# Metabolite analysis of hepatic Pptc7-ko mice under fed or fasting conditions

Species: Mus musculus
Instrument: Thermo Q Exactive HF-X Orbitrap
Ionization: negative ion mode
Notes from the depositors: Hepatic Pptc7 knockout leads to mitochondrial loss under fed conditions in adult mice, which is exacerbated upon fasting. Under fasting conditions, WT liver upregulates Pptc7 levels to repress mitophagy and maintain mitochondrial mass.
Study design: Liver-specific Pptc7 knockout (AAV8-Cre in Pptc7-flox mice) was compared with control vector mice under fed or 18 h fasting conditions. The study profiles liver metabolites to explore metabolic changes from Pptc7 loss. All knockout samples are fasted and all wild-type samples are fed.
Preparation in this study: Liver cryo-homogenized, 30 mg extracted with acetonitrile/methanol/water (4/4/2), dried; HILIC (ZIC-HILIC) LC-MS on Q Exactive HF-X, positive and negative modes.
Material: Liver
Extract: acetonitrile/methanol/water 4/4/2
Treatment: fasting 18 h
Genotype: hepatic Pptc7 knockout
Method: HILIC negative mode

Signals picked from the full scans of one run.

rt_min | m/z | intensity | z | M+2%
1.73 | 286.041 | 6.4e5 | - | -
1.74 | 208.046 | 1.8e6 | - | -
1.74 | 225.967 | 8.4e5 | - | -
1.75 | 94.980 | 4.0e6 | - | -
1.75 | 377.091 | 1.9e6 | - | -
1.79 | 407.280 | 3.5e6 | 1 | -
1.79 | 206.012 | 6.0e5 | - | -
1.80 | 503.266 | 2.2e6 | 1 | -
1.80 | 154.876 | 6.2e5 | - | -
1.82 | 241.941 | 8.9e5 | - | -
1.82 | 173.949 | 6.3e5 | - | -
1.83 | 72.992 | 2.5e6 | - | -
1.83 | 157.962 | 1.3e6 | - | -
1.84 | 80.964 | 1.2e6 | - | -
1.86 | 100.003 | 9.8e5 | - | -
1.86 | 137.035 | 6.6e5 | - | -
1.88 | 209.012 | 1.2e6 | - | -
1.88 | 133.050 | 6.7e5 | - | -
1.89 | 457.281 | 2.2e6 | 1 | -
1.89 | 455.265 | 2.1e6 | 1 | -
1.89 | 102.027 | 1.2e6 | - | -
1.89 | 209.045 | 7.8e5 | - | -
1.89 | 183.027 | 6.4e5 | - | -
1.90 | 473.327 | 6.7e5 | - | -
1.91 | 599.320 | 2.4e6 | 1 | -
1.91 | 528.263 | 9.9e5 | 1 | -
1.91 | 431.265 | 7.4e5 | - | -
1.91 | 571.288 | 6.2e5 | - | -
1.92 | 200.002 | 4.8e6 | 1 | -
1.92 | 165.055 | 7.3e5 | - | -
1.94 | 85.003 | 2.2e6 | - | -
1.94 | 145.050 | 2.1e6 | - | -
1.94 | 91.029 | 1.0e6 | - | -
1.94 | 143.070 | 9.9e5 | - | -
1.94 | 113.023 | 9.8e5 | - | -
1.94 | 159.102 | 1.5e6 | - | -
1.94 | 203.032 | 6.2e5 | - | -
1.96 | 124.006 | 3.8e6 | - | -
1.96 | 180.033 | 2.9e6 | - | -
1.97 | 517.284 | 4.3e6 | 1 | -
